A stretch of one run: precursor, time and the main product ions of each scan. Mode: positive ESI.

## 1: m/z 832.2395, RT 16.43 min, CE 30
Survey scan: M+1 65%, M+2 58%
BEGIN PEAKS
75.075 [453]
104.936 [482]
178.832 [519]
184.073 [753]
234.093 [485]
299.060 [999]
302.784 [776]
355.070 [561]
359.027 [655]
426.790 [462]
564.921 [575]
595.943 [519]
601.405 [541]
823.894 [604]
END PEAKS

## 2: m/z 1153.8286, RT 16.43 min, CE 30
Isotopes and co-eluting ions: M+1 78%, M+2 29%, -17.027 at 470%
BEGIN PEAKS
162.143 [143]
188.031 [145]
264.268 [496]
302.788 [999]
357.092 [150]
403.726 [146]
419.298 [157]
501.709 [150]
621.144 [148]
709.730 [328]
725.507 [149]
732.599 [166]
756.836 [172]
909.089 [163]
END PEAKS

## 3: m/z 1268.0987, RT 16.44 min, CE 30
BEGIN PEAKS
117.905 [251]
193.093 [255]
302.788 [751]
302.821 [381]
348.668 [325]
393.693 [275]
517.472 [360]
645.542 [999]
646.544 [985]
814.903 [396]
820.116 [282]
END PEAKS

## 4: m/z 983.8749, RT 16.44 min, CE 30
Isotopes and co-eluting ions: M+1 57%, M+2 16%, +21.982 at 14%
BEGIN PEAKS
105.070 [28]
117.070 [30]
122.096 [41]
131.085 [56]
145.101 [28]
302.794 [107]
355.298 [119]
364.116 [27]
367.299 [34]
384.325 [999]
384.354 [40]
401.352 [306]
702.551 [31]
971.676 [25]
END PEAKS

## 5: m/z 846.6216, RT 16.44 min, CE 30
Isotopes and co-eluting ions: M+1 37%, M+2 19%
BEGIN PEAKS
69.070 [322]
111.117 [278]
151.984 [275]
225.997 [273]
302.782 [999]
302.804 [672]
466.908 [273]
469.299 [287]
661.610 [357]
707.596 [658]
END PEAKS

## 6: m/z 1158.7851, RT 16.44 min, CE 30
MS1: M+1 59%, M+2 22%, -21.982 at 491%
BEGIN PEAKS
127.042 [35]
181.850 [39]
188.887 [38]
197.949 [34]
302.791 [164]
478.813 [34]
555.202 [34]
568.365 [41]
630.908 [34]
712.387 [38]
996.732 [301]
998.745 [44]
1158.783 [999]
END PEAKS

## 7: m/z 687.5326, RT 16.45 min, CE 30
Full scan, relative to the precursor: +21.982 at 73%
BEGIN PEAKS
64.948 [302]
64.980 [287]
77.920 [292]
79.058 [251]
91.880 [289]
137.138 [295]
190.101 [328]
302.798 [999]
315.714 [316]
350.434 [330]
386.339 [320]
387.344 [431]
388.347 [507]
END PEAKS

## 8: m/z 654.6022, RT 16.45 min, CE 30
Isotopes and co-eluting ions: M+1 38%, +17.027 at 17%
BEGIN PEAKS
74.063 [205]
117.969 [190]
184.207 [191]
185.082 [183]
195.176 [170]
229.957 [185]
248.979 [190]
259.285 [174]
280.129 [188]
302.784 [999]
589.727 [198]
END PEAKS

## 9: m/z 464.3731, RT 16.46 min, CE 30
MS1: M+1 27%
BEGIN PEAKS
68.089 [107]
83.943 [116]
302.791 [999]
327.661 [161]
418.656 [117]
END PEAKS

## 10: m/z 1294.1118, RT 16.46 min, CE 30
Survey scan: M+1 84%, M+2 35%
BEGIN PEAKS
119.059 [115]
227.000 [119]
266.910 [120]
302.795 [600]
368.766 [146]
413.197 [130]
573.130 [155]
645.543 [706]
671.557 [999]
702.480 [191]
887.741 [140]
946.892 [157]
1197.744 [178]
END PEAKS

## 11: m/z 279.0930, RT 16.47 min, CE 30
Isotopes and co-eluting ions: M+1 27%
BEGIN PEAKS
105.030 [46]
149.023 [174]
205.905 [43]
213.255 [98]
219.056 [63]
266.990 [44]
272.752 [41]
279.093 [999]
END PEAKS

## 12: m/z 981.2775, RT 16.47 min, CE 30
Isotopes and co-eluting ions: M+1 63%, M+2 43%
BEGIN PEAKS
91.061 [756]
167.055 [857]
176.829 [816]
505.859 [999]
END PEAKS

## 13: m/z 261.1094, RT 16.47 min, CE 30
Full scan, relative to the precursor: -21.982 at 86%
BEGIN PEAKS
66.973 [320]
194.223 [334]
261.110 [999]
END PEAKS

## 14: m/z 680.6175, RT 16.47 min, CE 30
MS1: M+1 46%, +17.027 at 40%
BEGIN PEAKS
57.055 [194]
87.868 [198]
89.883 [219]
133.834 [230]
138.068 [221]
302.790 [999]
375.156 [236]
420.512 [223]
429.034 [266]
495.264 [861]
END PEAKS

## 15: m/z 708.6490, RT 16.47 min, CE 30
BEGIN PEAKS
60.081 [649]
68.894 [113]
103.063 [124]
129.032 [153]
302.789 [999]
348.829 [176]
417.954 [144]
440.764 [177]
443.813 [166]
457.869 [153]
495.265 [624]
551.326 [428]
END PEAKS

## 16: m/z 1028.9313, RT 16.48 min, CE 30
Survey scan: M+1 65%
BEGIN PEAKS
74.974 [37]
112.919 [35]
137.871 [36]
302.785 [109]
355.299 [106]
384.298 [71]
384.325 [999]
385.328 [38]
401.352 [317]
503.106 [37]
504.301 [47]
531.253 [42]
665.591 [39]
891.462 [42]
END PEAKS

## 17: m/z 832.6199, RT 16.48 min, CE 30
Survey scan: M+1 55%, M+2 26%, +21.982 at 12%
BEGIN PEAKS
81.070 [339]
91.058 [398]
93.933 [280]
123.052 [270]
167.055 [429]
208.835 [298]
230.159 [300]
302.797 [999]
375.654 [370]
392.776 [302]
541.058 [352]
649.658 [321]
724.344 [304]
769.978 [360]
END PEAKS

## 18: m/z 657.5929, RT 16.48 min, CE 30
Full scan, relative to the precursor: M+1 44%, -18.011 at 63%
BEGIN PEAKS
62.927 [277]
191.930 [261]
258.969 [273]
302.782 [627]
302.802 [497]
358.310 [999]
371.227 [309]
384.325 [586]
END PEAKS

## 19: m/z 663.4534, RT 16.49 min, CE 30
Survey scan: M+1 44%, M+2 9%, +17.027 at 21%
BEGIN PEAKS
100.112 [322]
118.939 [84]
302.781 [192]
302.802 [198]
364.357 [175]
375.955 [83]
381.383 [999]
415.371 [104]
439.203 [209]
447.123 [88]
495.264 [732]
526.399 [91]
551.327 [242]
645.628 [175]
END PEAKS

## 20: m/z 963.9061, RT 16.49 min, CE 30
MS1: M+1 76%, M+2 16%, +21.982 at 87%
BEGIN PEAKS
100.112 [354]
128.916 [102]
141.888 [110]
154.892 [111]
155.194 [103]
221.893 [102]
302.789 [387]
349.258 [108]
364.356 [221]
381.382 [999]
529.214 [111]
638.045 [108]
645.629 [467]
941.877 [117]
END PEAKS

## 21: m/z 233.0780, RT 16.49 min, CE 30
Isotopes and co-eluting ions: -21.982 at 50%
BEGIN PEAKS
63.086 [363]
74.944 [410]
82.965 [396]
83.999 [401]
106.037 [429]
233.078 [999]
END PEAKS

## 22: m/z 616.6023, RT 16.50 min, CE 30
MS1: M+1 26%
BEGIN PEAKS
50.919 [64]
78.006 [57]
139.914 [63]
187.905 [77]
250.251 [88]
262.253 [999]
264.269 [65]
280.263 [156]
302.797 [185]
502.742 [67]
510.749 [68]
565.189 [70]
577.130 [66]
585.863 [64]
END PEAKS

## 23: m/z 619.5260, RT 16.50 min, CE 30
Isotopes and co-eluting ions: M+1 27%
BEGIN PEAKS
59.035 [355]
73.946 [366]
265.271 [482]
288.224 [376]
297.176 [372]
302.794 [816]
306.766 [357]
310.057 [367]
373.010 [376]
396.166 [375]
429.328 [360]
466.163 [409]
570.762 [387]
619.523 [999]
END PEAKS

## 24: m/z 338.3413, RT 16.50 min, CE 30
BEGIN PEAKS
87.118 [234]
97.101 [303]
138.983 [242]
185.793 [308]
302.791 [999]
END PEAKS

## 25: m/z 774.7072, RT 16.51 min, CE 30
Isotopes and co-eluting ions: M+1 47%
BEGIN PEAKS
61.018 [60]
62.082 [59]
74.097 [999]
80.939 [59]
89.022 [53]
184.073 [293]
210.787 [338]
210.800 [296]
210.809 [130]
249.163 [51]
302.787 [120]
384.325 [164]
477.247 [65]
510.083 [62]
END PEAKS

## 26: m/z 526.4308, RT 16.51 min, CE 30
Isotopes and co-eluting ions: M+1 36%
BEGIN PEAKS
50.078 [227]
59.090 [229]
89.060 [999]
133.086 [745]
155.102 [213]
162.861 [202]
190.044 [219]
259.314 [206]
275.972 [229]
300.934 [230]
302.793 [948]
END PEAKS

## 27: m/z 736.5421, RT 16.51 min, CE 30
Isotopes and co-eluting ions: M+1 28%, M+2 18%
BEGIN PEAKS
74.097 [999]
134.942 [174]
184.073 [181]
204.117 [169]
261.847 [198]
302.787 [709]
408.065 [218]
575.082 [161]
625.168 [206]
646.004 [172]
649.562 [184]
691.013 [190]
702.122 [219]
707.176 [178]
END PEAKS

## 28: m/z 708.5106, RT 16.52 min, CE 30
BEGIN PEAKS
60.081 [999]
143.141 [183]
169.201 [193]
199.141 [197]
251.924 [188]
302.780 [344]
302.798 [463]
352.886 [199]
495.266 [944]
515.859 [188]
551.328 [860]
607.390 [252]
680.884 [187]
701.489 [216]
END PEAKS

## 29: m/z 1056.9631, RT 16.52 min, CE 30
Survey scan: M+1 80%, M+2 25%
BEGIN PEAKS
74.097 [999]
150.893 [273]
158.161 [314]
205.772 [269]
237.177 [260]
289.867 [288]
302.798 [915]
384.323 [688]
401.352 [431]
424.695 [297]
467.818 [269]
701.792 [420]
907.900 [356]
END PEAKS

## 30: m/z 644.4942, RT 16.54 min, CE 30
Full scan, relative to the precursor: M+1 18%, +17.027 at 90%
BEGIN PEAKS
52.017 [124]
89.060 [418]
133.086 [292]
146.163 [129]
200.108 [146]
228.127 [133]
238.210 [158]
268.073 [140]
302.793 [999]
468.038 [150]
511.025 [144]
522.167 [149]
535.821 [141]
587.847 [161]
END PEAKS

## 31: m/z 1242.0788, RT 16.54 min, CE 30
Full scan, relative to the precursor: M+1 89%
BEGIN PEAKS
145.970 [155]
147.933 [136]
302.786 [386]
302.806 [223]
352.778 [125]
382.750 [123]
449.722 [120]
534.900 [129]
540.849 [148]
558.481 [131]
619.524 [155]
631.394 [130]
645.541 [999]
701.235 [141]
END PEAKS

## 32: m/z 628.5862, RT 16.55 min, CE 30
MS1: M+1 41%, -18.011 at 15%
BEGIN PEAKS
70.952 [217]
86.066 [225]
86.956 [199]
89.060 [587]
112.069 [232]
133.086 [419]
157.941 [231]
167.181 [210]
302.790 [999]
448.767 [213]
END PEAKS

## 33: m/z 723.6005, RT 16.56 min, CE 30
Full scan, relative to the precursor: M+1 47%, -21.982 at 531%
BEGIN PEAKS
121.148 [36]
122.121 [36]
181.091 [31]
181.103 [36]
302.791 [172]
451.495 [46]
495.264 [163]
551.328 [74]
642.823 [41]
642.882 [39]
723.600 [999]
END PEAKS

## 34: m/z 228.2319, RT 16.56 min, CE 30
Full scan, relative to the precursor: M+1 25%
BEGIN PEAKS
62.086 [59]
67.065 [51]
84.960 [108]
85.028 [59]
93.960 [56]
137.019 [52]
149.059 [235]
185.869 [54]
185.899 [61]
205.039 [77]
210.754 [121]
219.067 [58]
228.232 [999]
END PEAKS

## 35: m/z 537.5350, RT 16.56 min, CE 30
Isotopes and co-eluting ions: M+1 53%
BEGIN PEAKS
90.979 [89]
169.988 [92]
188.792 [115]
199.007 [102]
214.930 [222]
214.941 [251]
281.295 [225]
282.278 [999]
294.270 [101]
299.305 [115]
302.791 [146]
308.280 [101]
410.107 [102]
500.655 [103]
END PEAKS

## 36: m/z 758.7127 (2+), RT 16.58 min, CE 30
BEGIN PEAKS
159.735 [128]
184.073 [999]
210.528 [149]
210.536 [581]
210.549 [579]
299.061 [330]
302.797 [281]
321.141 [114]
339.288 [226]
355.070 [124]
359.029 [199]
384.325 [207]
386.340 [122]
401.352 [161]
END PEAKS

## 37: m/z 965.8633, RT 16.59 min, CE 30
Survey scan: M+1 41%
BEGIN PEAKS
77.091 [99]
105.070 [144]
166.160 [97]
200.814 [123]
233.783 [103]
302.781 [189]
302.801 [131]
334.852 [104]
382.385 [150]
384.325 [999]
401.352 [122]
479.106 [112]
525.614 [110]
704.568 [132]
END PEAKS

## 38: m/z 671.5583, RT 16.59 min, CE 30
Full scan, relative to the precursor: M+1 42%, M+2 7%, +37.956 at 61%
BEGIN PEAKS
78.074 [227]
121.045 [265]
147.113 [245]
196.979 [251]
302.786 [999]
375.888 [348]
464.248 [228]
550.090 [271]
579.985 [247]
651.272 [254]
671.558 [422]
END PEAKS

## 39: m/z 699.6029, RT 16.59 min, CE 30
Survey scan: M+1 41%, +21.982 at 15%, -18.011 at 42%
BEGIN PEAKS
86.944 [252]
89.960 [216]
95.072 [215]
105.070 [397]
119.894 [218]
302.795 [999]
384.325 [924]
400.320 [402]
560.940 [264]
676.328 [314]
690.324 [327]
END PEAKS

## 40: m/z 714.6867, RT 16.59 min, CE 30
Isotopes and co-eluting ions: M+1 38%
BEGIN PEAKS
72.983 [194]
132.880 [227]
302.776 [367]
302.798 [999]
347.124 [206]
365.727 [225]
371.022 [202]
386.341 [676]
406.207 [250]
431.500 [227]
453.323 [210]
503.998 [212]
622.828 [205]
704.304 [475]
END PEAKS

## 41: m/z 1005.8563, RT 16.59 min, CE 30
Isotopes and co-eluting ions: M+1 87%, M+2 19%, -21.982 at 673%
BEGIN PEAKS
163.011 [130]
198.185 [112]
302.798 [174]
705.587 [511]
769.523 [138]
811.388 [141]
881.527 [139]
1005.856 [999]
END PEAKS

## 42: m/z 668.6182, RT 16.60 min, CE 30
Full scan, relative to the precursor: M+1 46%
BEGIN PEAKS
65.924 [379]
70.096 [375]
74.098 [381]
105.070 [547]
171.918 [385]
183.066 [394]
302.784 [999]
336.319 [444]
385.329 [544]
386.341 [538]
387.344 [557]
400.958 [412]
414.128 [539]
628.237 [464]
END PEAKS

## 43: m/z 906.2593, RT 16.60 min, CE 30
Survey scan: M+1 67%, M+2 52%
BEGIN PEAKS
89.974 [558]
208.839 [547]
212.889 [574]
302.797 [999]
366.808 [535]
370.695 [623]
831.375 [588]
END PEAKS

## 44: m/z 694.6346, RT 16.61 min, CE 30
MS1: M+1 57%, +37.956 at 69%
BEGIN PEAKS
101.924 [178]
205.140 [163]
267.732 [178]
277.743 [191]
292.262 [184]
302.792 [999]
326.687 [176]
370.428 [167]
370.459 [179]
401.486 [196]
690.059 [206]
END PEAKS

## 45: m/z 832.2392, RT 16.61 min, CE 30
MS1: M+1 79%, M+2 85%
BEGIN PEAKS
123.116 [431]
184.073 [924]
239.094 [537]
299.060 [891]
302.788 [699]
354.678 [471]
355.069 [999]
390.876 [470]
396.355 [453]
484.382 [546]
END PEAKS

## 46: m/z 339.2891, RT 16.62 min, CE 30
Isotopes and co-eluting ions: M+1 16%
BEGIN PEAKS
57.071 [249]
57.893 [195]
67.055 [222]
69.070 [387]
81.070 [451]
83.086 [521]
95.086 [608]
97.101 [584]
109.101 [261]
121.101 [374]
135.117 [270]
186.903 [205]
302.784 [585]
339.288 [999]
END PEAKS

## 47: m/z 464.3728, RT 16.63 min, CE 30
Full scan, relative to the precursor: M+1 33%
BEGIN PEAKS
59.074 [285]
68.989 [236]
74.933 [224]
80.946 [235]
83.036 [274]
168.954 [276]
171.138 [355]
173.151 [279]
234.195 [244]
285.929 [295]
302.793 [999]
END PEAKS

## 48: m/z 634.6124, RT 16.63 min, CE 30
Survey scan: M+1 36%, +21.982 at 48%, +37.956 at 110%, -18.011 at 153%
BEGIN PEAKS
50.972 [243]
51.914 [265]
51.963 [308]
64.084 [271]
158.844 [293]
262.253 [464]
302.795 [999]
389.095 [303]
518.374 [294]
527.801 [305]
END PEAKS

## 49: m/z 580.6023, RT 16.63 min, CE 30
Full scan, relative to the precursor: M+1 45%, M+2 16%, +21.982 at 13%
BEGIN PEAKS
106.903 [163]
144.915 [161]
149.820 [177]
235.263 [163]
238.794 [166]
268.300 [999]
302.794 [685]
312.325 [342]
327.015 [179]
439.303 [192]
476.188 [213]
480.914 [190]
562.592 [205]
END PEAKS

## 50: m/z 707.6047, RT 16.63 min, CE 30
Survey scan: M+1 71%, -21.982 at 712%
BEGIN PEAKS
86.025 [107]
154.862 [94]
184.072 [99]
302.798 [417]
519.059 [114]
530.538 [93]
599.243 [100]
702.518 [115]
705.215 [183]
707.604 [999]
END PEAKS

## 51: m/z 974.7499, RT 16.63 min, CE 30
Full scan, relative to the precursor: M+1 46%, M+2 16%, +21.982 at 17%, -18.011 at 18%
BEGIN PEAKS
76.910 [205]
128.978 [204]
138.901 [203]
159.907 [200]
207.089 [190]
250.078 [190]
252.268 [204]
264.267 [999]
302.785 [390]
374.179 [199]
570.061 [206]
733.821 [253]
799.248 [275]
848.108 [227]
END PEAKS

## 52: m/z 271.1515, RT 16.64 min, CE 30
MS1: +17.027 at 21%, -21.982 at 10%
BEGIN PEAKS
56.068 [154]
197.233 [148]
229.104 [180]
261.212 [169]
271.151 [999]
END PEAKS

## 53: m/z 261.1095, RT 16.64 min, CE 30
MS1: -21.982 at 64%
BEGIN PEAKS
57.049 [122]
74.097 [144]
163.130 [166]
183.980 [153]
213.265 [644]
261.109 [999]
END PEAKS

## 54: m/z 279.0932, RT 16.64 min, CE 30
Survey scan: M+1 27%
BEGIN PEAKS
58.427 [45]
59.546 [39]
62.421 [66]
62.422 [70]
71.436 [55]
79.738 [45]
119.283 [42]
130.498 [46]
149.023 [177]
279.093 [999]
END PEAKS

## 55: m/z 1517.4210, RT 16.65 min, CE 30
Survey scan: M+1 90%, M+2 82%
BEGIN PEAKS
198.828 [278]
264.442 [274]
285.009 [601]
299.060 [720]
302.785 [769]
355.069 [605]
359.027 [999]
360.028 [528]
558.376 [262]
561.963 [267]
701.044 [388]
773.701 [319]
867.495 [296]
1028.335 [283]
END PEAKS

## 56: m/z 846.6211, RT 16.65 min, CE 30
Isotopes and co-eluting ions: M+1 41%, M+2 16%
BEGIN PEAKS
210.826 [681]
277.925 [644]
302.792 [999]
328.241 [629]
585.797 [676]
644.181 [620]
760.943 [698]
END PEAKS

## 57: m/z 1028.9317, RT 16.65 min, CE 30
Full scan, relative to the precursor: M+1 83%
BEGIN PEAKS
77.100 [32]
105.070 [41]
111.092 [31]
157.835 [30]
159.825 [31]
217.810 [33]
302.779 [30]
302.796 [125]
350.790 [35]
355.299 [85]
358.813 [34]
384.325 [999]
384.353 [48]
401.352 [355]
END PEAKS

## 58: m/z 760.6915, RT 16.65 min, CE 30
BEGIN PEAKS
59.933 [29]
74.097 [36]
86.097 [54]
184.073 [999]
195.228 [31]
213.201 [57]
213.214 [83]
244.788 [27]
302.797 [37]
384.326 [149]
428.231 [30]
459.823 [28]
519.409 [30]
614.076 [27]
END PEAKS

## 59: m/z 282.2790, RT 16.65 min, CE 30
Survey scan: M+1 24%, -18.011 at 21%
BEGIN PEAKS
75.932 [273]
98.975 [211]
143.964 [234]
209.033 [248]
223.911 [187]
282.278 [999]
END PEAKS

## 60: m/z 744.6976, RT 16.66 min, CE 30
BEGIN PEAKS
82.041 [271]
92.124 [282]
180.912 [283]
223.207 [280]
234.071 [327]
248.246 [306]
259.960 [306]
301.121 [322]
384.326 [999]
386.342 [476]
441.044 [293]
455.318 [316]
END PEAKS

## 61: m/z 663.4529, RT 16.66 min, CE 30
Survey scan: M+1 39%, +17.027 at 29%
BEGIN PEAKS
86.970 [94]
87.085 [78]
100.112 [192]
181.088 [95]
302.779 [206]
302.800 [337]
358.076 [92]
364.357 [255]
381.383 [999]
438.841 [91]
439.203 [260]
495.264 [632]
559.048 [92]
567.498 [98]
END PEAKS

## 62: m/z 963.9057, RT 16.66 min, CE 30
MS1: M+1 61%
BEGIN PEAKS
86.923 [109]
100.112 [234]
104.010 [108]
148.137 [105]
201.869 [109]
257.958 [101]
302.784 [309]
302.804 [191]
322.964 [92]
329.972 [115]
364.356 [244]
381.383 [999]
465.562 [99]
645.625 [578]
END PEAKS

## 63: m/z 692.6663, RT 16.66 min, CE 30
BEGIN PEAKS
69.884 [178]
77.905 [200]
90.005 [183]
177.931 [190]
252.269 [177]
253.086 [171]
264.268 [999]
302.793 [625]
339.288 [597]
382.323 [182]
393.335 [255]
456.471 [249]
501.593 [210]
END PEAKS

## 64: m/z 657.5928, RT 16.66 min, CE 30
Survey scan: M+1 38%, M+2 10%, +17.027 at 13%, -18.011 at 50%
BEGIN PEAKS
95.943 [245]
127.119 [263]
205.246 [284]
302.791 [999]
358.310 [728]
384.325 [557]
401.239 [249]
446.769 [301]
451.650 [263]
455.069 [280]
END PEAKS

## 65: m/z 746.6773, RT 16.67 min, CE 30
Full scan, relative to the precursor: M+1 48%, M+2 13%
BEGIN PEAKS
89.060 [43]
105.070 [38]
117.070 [41]
131.085 [36]
133.086 [30]
184.073 [60]
201.164 [32]
302.783 [32]
355.299 [119]
367.300 [46]
384.325 [999]
385.329 [47]
401.352 [311]
665.596 [31]
END PEAKS

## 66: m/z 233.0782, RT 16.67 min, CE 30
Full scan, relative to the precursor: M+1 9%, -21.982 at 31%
BEGIN PEAKS
62.175 [210]
63.613 [173]
74.637 [157]
74.846 [176]
89.182 [174]
91.347 [186]
106.538 [174]
130.860 [161]
233.078 [999]
END PEAKS

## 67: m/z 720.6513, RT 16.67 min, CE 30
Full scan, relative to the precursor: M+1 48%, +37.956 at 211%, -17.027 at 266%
BEGIN PEAKS
95.931 [959]
100.124 [935]
195.178 [892]
365.422 [999]
380.245 [927]
452.098 [948]
END PEAKS

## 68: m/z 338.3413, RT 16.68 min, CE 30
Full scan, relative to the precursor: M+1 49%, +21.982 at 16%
BEGIN PEAKS
54.947 [754]
62.004 [843]
64.888 [816]
69.021 [772]
83.086 [690]
154.983 [632]
176.859 [723]
261.736 [670]
276.227 [718]
302.786 [791]
302.802 [999]
END PEAKS

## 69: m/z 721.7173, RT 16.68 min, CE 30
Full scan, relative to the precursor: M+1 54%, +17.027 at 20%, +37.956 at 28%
BEGIN PEAKS
74.097 [999]
105.098 [187]
143.060 [210]
161.838 [215]
167.115 [170]
259.815 [205]
261.013 [205]
264.268 [371]
293.233 [192]
302.796 [305]
516.376 [215]
558.061 [224]
558.163 [208]
566.844 [207]
END PEAKS

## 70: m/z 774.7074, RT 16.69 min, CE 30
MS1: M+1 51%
BEGIN PEAKS
74.097 [999]
89.915 [92]
107.906 [89]
169.867 [94]
170.974 [106]
184.073 [476]
224.022 [93]
302.795 [751]
384.325 [339]
396.330 [125]
456.402 [101]
711.707 [227]
END PEAKS

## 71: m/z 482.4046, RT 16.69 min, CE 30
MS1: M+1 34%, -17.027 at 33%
BEGIN PEAKS
61.050 [272]
61.993 [285]
89.060 [940]
133.086 [541]
173.025 [337]
211.016 [999]
211.040 [264]
218.248 [288]
256.278 [364]
261.314 [287]
302.785 [487]
326.322 [326]
END PEAKS

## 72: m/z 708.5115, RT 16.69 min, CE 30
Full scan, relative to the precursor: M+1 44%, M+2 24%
BEGIN PEAKS
55.918 [169]
81.096 [163]
265.271 [211]
267.159 [161]
302.801 [424]
495.265 [999]
512.449 [197]
519.883 [169]
538.371 [199]
551.327 [737]
592.697 [194]
692.946 [224]
END PEAKS

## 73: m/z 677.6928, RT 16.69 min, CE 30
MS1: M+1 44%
BEGIN PEAKS
59.974 [369]
174.029 [358]
259.732 [370]
266.284 [766]
302.800 [999]
545.415 [333]
637.330 [383]
END PEAKS

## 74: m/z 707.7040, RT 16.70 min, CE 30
BEGIN PEAKS
50.926 [85]
53.981 [87]
62.074 [118]
81.916 [84]
88.905 [97]
210.945 [999]
264.268 [463]
280.055 [97]
295.328 [96]
297.131 [97]
302.786 [202]
499.504 [93]
647.704 [103]
653.702 [107]
END PEAKS

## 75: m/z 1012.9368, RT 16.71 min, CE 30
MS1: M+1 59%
BEGIN PEAKS
148.042 [144]
163.890 [152]
200.056 [173]
285.033 [162]
302.781 [270]
302.800 [283]
336.814 [155]
384.325 [940]
384.783 [186]
386.341 [999]
401.352 [447]
447.977 [147]
556.494 [171]
678.310 [159]
END PEAKS

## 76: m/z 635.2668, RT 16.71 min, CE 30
BEGIN PEAKS
114.149 [303]
129.056 [327]
129.971 [314]
135.112 [334]
150.059 [288]
176.177 [340]
201.054 [356]
205.002 [300]
263.068 [332]
265.861 [298]
266.284 [526]
267.287 [562]
302.793 [999]
540.028 [332]
END PEAKS

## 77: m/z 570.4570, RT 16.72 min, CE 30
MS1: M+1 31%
BEGIN PEAKS
56.978 [191]
68.073 [155]
89.060 [999]
133.086 [675]
133.882 [172]
140.971 [185]
302.784 [530]
302.805 [330]
527.922 [227]
559.838 [195]
END PEAKS

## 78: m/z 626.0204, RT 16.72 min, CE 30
BEGIN PEAKS
53.009 [253]
100.043 [265]
182.211 [301]
301.109 [271]
302.796 [999]
337.108 [293]
356.820 [316]
421.766 [285]
496.228 [292]
END PEAKS

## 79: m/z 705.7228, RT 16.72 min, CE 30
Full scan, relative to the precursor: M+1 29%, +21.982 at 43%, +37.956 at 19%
BEGIN PEAKS
74.097 [999]
78.964 [268]
92.065 [269]
302.793 [853]
359.221 [272]
END PEAKS

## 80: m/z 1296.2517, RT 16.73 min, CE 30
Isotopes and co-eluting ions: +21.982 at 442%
BEGIN PEAKS
94.008 [170]
114.905 [183]
170.146 [171]
264.268 [999]
265.271 [222]
282.279 [219]
302.776 [374]
302.801 [471]
454.451 [200]
460.211 [200]
711.110 [227]
769.157 [185]
896.704 [182]
910.080 [180]
END PEAKS

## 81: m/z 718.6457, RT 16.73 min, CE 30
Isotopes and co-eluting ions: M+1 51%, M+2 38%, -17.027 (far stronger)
BEGIN PEAKS
59.068 [241]
81.951 [192]
124.905 [199]
211.245 [194]
211.935 [226]
302.794 [999]
319.986 [240]
384.325 [560]
392.784 [190]
701.892 [309]
END PEAKS

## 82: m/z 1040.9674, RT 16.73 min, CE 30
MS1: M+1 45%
BEGIN PEAKS
74.097 [999]
213.838 [150]
302.785 [534]
384.327 [228]
386.340 [292]
409.003 [147]
464.986 [167]
531.952 [156]
639.490 [167]
701.868 [362]
776.286 [162]
786.171 [163]
836.974 [180]
1009.843 [178]
END PEAKS

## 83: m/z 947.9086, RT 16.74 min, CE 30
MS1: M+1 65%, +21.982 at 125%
BEGIN PEAKS
94.972 [158]
100.112 [539]
169.146 [173]
302.790 [509]
324.352 [167]
338.000 [196]
364.356 [231]
366.373 [347]
381.383 [999]
383.399 [967]
384.324 [229]
591.622 [197]
602.266 [200]
647.644 [812]
END PEAKS

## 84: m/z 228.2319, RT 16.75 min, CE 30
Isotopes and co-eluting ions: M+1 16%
BEGIN PEAKS
51.919 [67]
71.905 [58]
84.960 [63]
105.033 [73]
131.943 [57]
138.943 [61]
143.997 [58]
149.059 [273]
198.228 [63]
205.040 [69]
228.232 [999]
END PEAKS

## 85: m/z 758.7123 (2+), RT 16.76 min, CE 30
BEGIN PEAKS
159.757 [122]
184.073 [999]
281.285 [126]
290.938 [122]
299.061 [386]
302.782 [265]
302.802 [257]
339.289 [190]
359.029 [178]
384.326 [307]
386.340 [227]
701.898 [155]
701.959 [157]
1207.714 [128]
END PEAKS

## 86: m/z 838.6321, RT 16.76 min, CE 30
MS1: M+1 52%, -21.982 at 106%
BEGIN PEAKS
117.861 [189]
139.078 [167]
184.073 [999]
243.225 [209]
254.210 [234]
287.726 [185]
302.784 [420]
302.801 [272]
411.383 [315]
END PEAKS

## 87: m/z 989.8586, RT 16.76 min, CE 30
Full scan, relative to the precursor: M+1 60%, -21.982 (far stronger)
BEGIN PEAKS
175.980 [83]
302.784 [176]
302.804 [119]
379.406 [93]
417.818 [91]
476.427 [95]
488.180 [93]
664.513 [99]
678.537 [93]
689.593 [600]
696.814 [112]
714.121 [105]
780.439 [97]
989.863 [999]
END PEAKS

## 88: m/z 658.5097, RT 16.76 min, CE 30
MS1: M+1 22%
BEGIN PEAKS
64.088 [252]
89.060 [999]
92.910 [252]
99.863 [281]
133.086 [620]
174.801 [288]
179.168 [258]
302.780 [639]
302.801 [882]
311.188 [281]
344.208 [251]
358.309 [320]
402.254 [250]
645.457 [274]
END PEAKS

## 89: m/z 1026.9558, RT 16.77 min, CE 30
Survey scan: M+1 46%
BEGIN PEAKS
135.881 [166]
169.874 [162]
302.794 [999]
320.915 [165]
379.257 [168]
384.326 [554]
386.342 [869]
436.054 [167]
576.012 [210]
704.666 [219]
912.109 [197]
1009.997 [213]
END PEAKS

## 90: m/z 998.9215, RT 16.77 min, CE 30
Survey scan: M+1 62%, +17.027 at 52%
BEGIN PEAKS
122.097 [196]
209.824 [184]
245.068 [195]
302.781 [408]
302.800 [335]
335.053 [180]
384.325 [695]
386.340 [999]
613.367 [207]
635.526 [267]
800.880 [206]
END PEAKS

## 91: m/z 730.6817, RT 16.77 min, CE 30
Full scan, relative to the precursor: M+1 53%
BEGIN PEAKS
105.070 [98]
147.094 [40]
176.213 [40]
269.265 [40]
286.285 [42]
302.784 [128]
355.298 [64]
384.325 [601]
386.341 [999]
401.352 [83]
403.366 [112]
470.999 [44]
542.906 [48]
644.108 [53]
END PEAKS

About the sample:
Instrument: Thermo Q Exactive HF-X Orbitrap
Preparation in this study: Cells treated 24 h, MTBE/methanol lipid extraction with SPLASH LIPIDOMIX internal standard; reversed phase C30 LC, Q Exactive HF-X, polarity switching, MS 200-1400 m/z.
Run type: pooled QC
Method: data-dependent MS2, positive mode
Sample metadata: chromatography: Reversed phase; Thermo Accucore C30 (150 x 2.1mm,2.6um); material: Hep3B Cells
Study: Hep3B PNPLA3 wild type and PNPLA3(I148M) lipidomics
